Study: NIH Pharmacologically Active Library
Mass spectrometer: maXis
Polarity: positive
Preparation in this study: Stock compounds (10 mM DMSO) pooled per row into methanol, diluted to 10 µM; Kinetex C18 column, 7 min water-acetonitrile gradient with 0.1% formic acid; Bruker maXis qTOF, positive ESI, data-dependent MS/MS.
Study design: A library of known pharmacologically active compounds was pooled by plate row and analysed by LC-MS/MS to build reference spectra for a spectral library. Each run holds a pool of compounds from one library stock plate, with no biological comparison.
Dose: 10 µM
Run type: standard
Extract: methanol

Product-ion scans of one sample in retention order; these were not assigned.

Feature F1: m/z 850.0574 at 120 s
133.983 235, 234.909 118, 250.903 214, 286.005 107, 420.807 176, 431.952 203, 548.942 171, 583.967 91, 586.876 85, 675.981 246, 676.028 166, 695.979 219, 707.756 139, 716.754 198, 808.006 999, 809.021 96, 810.012 182, 812.347 102

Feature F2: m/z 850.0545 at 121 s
132.985 155, 248.858 213, 328.976 191, 343.873 169, 398.071 222, 409.968 200, 463.177 213, 486.793 173, 523.704 213, 523.954 169, 524.984 240, 546.859 231, 563.965 160, 676.003 178, 686.605 186, 697.427 160, 807.921 182, 807.996 999

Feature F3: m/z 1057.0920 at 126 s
44.928 237, 107.968 248, 136.076 578, 137.087 208, 366.030 254, 489.854 237, 677.664 225, 738.393 202, 741.057 214, 860.806 196, 921.996 266, 934.713 248, 943.752 306, 943.990 999, 944.137 196, 944.987 277, 945.045 208, 1034.952 335

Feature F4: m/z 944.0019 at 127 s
107.968 779, 311.265 859, 318.214 579, 354.884 479, 395.478 639, 424.480 779, 429.857 659, 460.473 999, 498.197 679, 531.401 679, 601.400 440, 620.184 479, 624.185 520, 658.783 659, 676.851 460, 731.611 659, 744.653 520, 832.586 520

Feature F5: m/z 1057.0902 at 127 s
136.077 671, 136.095 247, 395.173 188, 504.288 193, 662.727 145, 694.848 161, 766.712 183, 789.703 177, 834.828 247, 843.516 290, 908.923 145, 924.445 161, 942.744 183, 943.997 999, 944.974 279, 945.979 140, 947.712 150, 1012.948 161

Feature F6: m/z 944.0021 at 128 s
301.172 537, 403.198 426, 418.776 166, 434.790 574, 468.430 999, 478.059 315, 481.490 981, 488.481 703, 543.875 722, 577.913 222, 599.717 315, 626.714 389, 695.053 815, 716.653 426, 800.805 426, 829.999 463, 920.891 241, 940.808 518

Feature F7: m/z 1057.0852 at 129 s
114.079 172, 114.098 252, 136.074 192, 137.073 207, 139.054 262, 154.080 187, 343.902 141, 437.471 187, 471.947 166, 485.880 146, 686.892 151, 789.994 192, 839.187 146, 901.988 156, 943.999 999, 944.090 156, 944.996 262, 1039.972 187

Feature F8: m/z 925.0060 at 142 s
247.932 45, 433.943 54, 454.939 80, 565.963 59, 566.956 41, 657.969 47, 677.975 94, 678.980 45, 789.990 210, 790.992 75, 922.010 999, 923.008 285

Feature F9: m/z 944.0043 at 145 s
223.103 999, 281.062 976, 301.207 795, 329.236 817, 442.975 886, 476.785 772, 489.669 954, 498.997 727, 500.118 704, 507.525 863, 557.725 704, 630.887 636, 641.146 976, 691.615 659, 702.661 795, 884.003 749, 898.710 886, 909.884 795

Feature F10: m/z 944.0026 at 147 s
442.489 343, 488.819 353, 534.779 264, 558.759 392, 570.782 362, 584.977 304, 611.245 460, 633.709 245, 671.667 362, 676.929 225, 687.706 519, 690.715 255, 716.909 353, 805.639 245, 905.800 255, 931.564 274, 939.478 245, 943.990 999

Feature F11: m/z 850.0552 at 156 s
185.041 308, 234.967 241, 376.998 441, 428.327 283, 471.960 350, 480.010 491, 563.974 308, 577.932 283, 585.859 383, 626.774 341, 637.010 450, 643.840 383, 675.960 416, 676.809 275, 676.985 316, 688.760 333, 807.995 999, 809.009 325

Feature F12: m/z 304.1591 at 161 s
52.076 363, 96.082 486, 98.061 308, 102.092 287, 103.057 931, 104.054 472, 106.877 287, 115.080 356, 117.065 383, 120.079 267, 121.062 773, 123.115 329, 128.116 322, 138.092 999, 149.025 260, 156.100 356, 171.064 280, 224.873 280

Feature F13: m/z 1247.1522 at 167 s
75.899 227, 97.050 208, 138.095 999, 139.103 296, 161.017 213, 288.254 213, 326.138 222, 327.148 375, 671.718 176, 677.690 236, 749.789 204, 754.182 180, 756.206 166, 799.904 176, 943.982 328, 944.035 166, 944.995 134, 985.556 139

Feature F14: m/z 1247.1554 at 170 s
133.989 240, 137.874 163, 138.090 656, 139.096 199, 313.136 221, 328.146 154, 389.218 149, 577.822 167, 732.699 167, 816.596 190, 843.655 185, 894.645 163, 944.000 999, 944.138 167, 944.966 163, 978.452 154, 999.344 163, 1097.404 158

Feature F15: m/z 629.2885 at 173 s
68.969 40, 94.065 43, 102.908 61, 109.088 47, 121.873 41, 127.970 43, 138.092 999, 139.091 129, 161.027 51, 203.034 40, 262.952 44, 304.143 41, 326.135 174, 327.138 46, 353.876 40, 409.839 44

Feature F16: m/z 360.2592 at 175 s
111.091 238, 116.109 257, 146.059 202, 160.109 266, 171.126 206, 189.146 202, 227.129 238, 236.180 280, 239.156 202, 253.162 225, 279.087 192, 309.173 220, 342.129 225, 342.162 215, 342.243 999, 342.317 188, 343.216 206, 343.249 390

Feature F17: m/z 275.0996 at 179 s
54.906 222, 83.869 266, 104.058 211, 130.108 216, 154.080 189, 159.040 216, 162.084 233, 173.053 261, 176.027 178, 180.922 239, 183.029 194, 188.913 239, 198.940 189, 201.047 999, 203.048 283, 219.060 682, 230.108 278, 235.159 178

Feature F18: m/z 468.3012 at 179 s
101.863 338, 108.082 422, 122.090 338, 129.066 394, 141.078 345, 149.096 331, 154.121 936, 155.089 535, 180.098 324, 186.128 331, 188.104 338, 193.886 408, 228.129 436, 271.135 408, 340.243 394, 386.233 605, 450.268 359, 468.296 999

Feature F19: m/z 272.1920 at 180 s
97.039 333, 100.046 509, 116.105 287, 123.117 999, 138.051 379, 146.982 287, 158.158 453, 164.914 351, 165.010 361, 168.923 222, 173.050 370, 184.048 518, 201.045 629, 215.123 222, 219.063 509, 243.055 490, 246.122 305, 270.241 537

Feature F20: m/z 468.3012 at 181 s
110.101 222, 115.065 209, 121.090 201, 122.096 227, 143.085 192, 154.127 432, 157.072 275, 172.117 205, 198.057 196, 212.147 240, 233.101 292, 297.076 209, 327.201 192, 336.200 257, 338.172 270, 354.206 192, 418.256 345, 468.296 999

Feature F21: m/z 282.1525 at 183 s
95.043 189, 99.045 244, 110.908 103, 123.024 999, 123.120 184, 124.028 240, 143.096 223, 145.049 176, 147.061 240, 159.070 137, 163.041 223, 165.072 887, 166.077 184, 195.107 124, 201.839 176, 202.108 176, 203.114 189, 225.165 129

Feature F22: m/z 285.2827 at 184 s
102.089 190, 105.088 186, 121.103 154, 123.117 146, 124.024 117, 124.124 162, 125.033 150, 127.098 162, 134.089 182, 145.049 348, 155.079 198, 198.932 125, 202.108 999, 203.107 182, 211.921 210, 228.147 162, 240.142 138, 245.152 174

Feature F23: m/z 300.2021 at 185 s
102.091 999, 115.041 481, 118.119 509, 123.120 811, 128.108 368, 135.128 537, 145.048 820, 150.973 415, 159.065 565, 191.034 500, 202.109 659, 203.114 452, 211.006 424, 212.066 490, 215.064 490, 216.124 698, 228.121 396, 258.168 462

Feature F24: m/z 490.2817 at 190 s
101.105 830, 122.097 779, 152.100 762, 174.102 881, 270.156 830, 280.128 694, 295.189 762, 304.060 627, 354.940 660, 357.803 779, 382.930 643, 384.224 813, 384.743 948, 390.276 745, 391.251 813, 412.187 999, 426.229 948, 441.249 728

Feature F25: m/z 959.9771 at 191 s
358.312 43, 458.226 41, 490.277 999, 491.280 398, 492.285 120

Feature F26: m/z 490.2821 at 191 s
131.082 169, 143.094 220, 148.111 277, 159.063 235, 184.938 188, 191.086 192, 234.016 206, 255.111 174, 270.130 211, 284.177 188, 342.210 174, 359.239 197, 366.195 225, 387.238 188, 403.218 253, 419.253 188, 440.228 338, 490.281 999

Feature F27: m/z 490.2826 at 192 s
122.097 115, 151.147 104, 213.802 113, 252.005 117, 287.134 94, 295.186 94, 348.821 96, 359.073 102, 390.263 94, 394.185 98, 418.266 247, 440.242 376, 441.233 147, 458.253 176, 459.244 98, 473.274 98, 482.784 113, 490.278 999

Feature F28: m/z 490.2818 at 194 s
241.934 333, 248.861 309, 261.119 476, 281.927 301, 340.208 389, 341.228 373, 358.234 341, 361.048 301, 408.213 317, 418.256 515, 426.229 309, 427.949 357, 440.244 999, 441.228 317, 441.268 301, 458.255 396, 459.295 420, 479.971 349

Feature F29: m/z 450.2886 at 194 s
74.977 313, 95.893 326, 122.099 293, 126.130 293, 159.065 320, 166.125 306, 168.140 306, 172.114 320, 222.141 366, 230.120 326, 233.158 313, 247.113 293, 288.190 360, 310.192 300, 372.191 320, 390.229 326, 418.263 633, 450.283 999

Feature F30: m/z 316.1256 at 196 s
132.893 483, 136.936 384, 145.050 933, 146.059 999, 149.091 439, 154.016 494, 159.065 461, 159.090 461, 188.061 450, 188.083 505, 189.077 560, 197.079 549, 203.051 340, 228.095 472, 239.085 483, 260.060 340, 262.042 450, 275.052 571
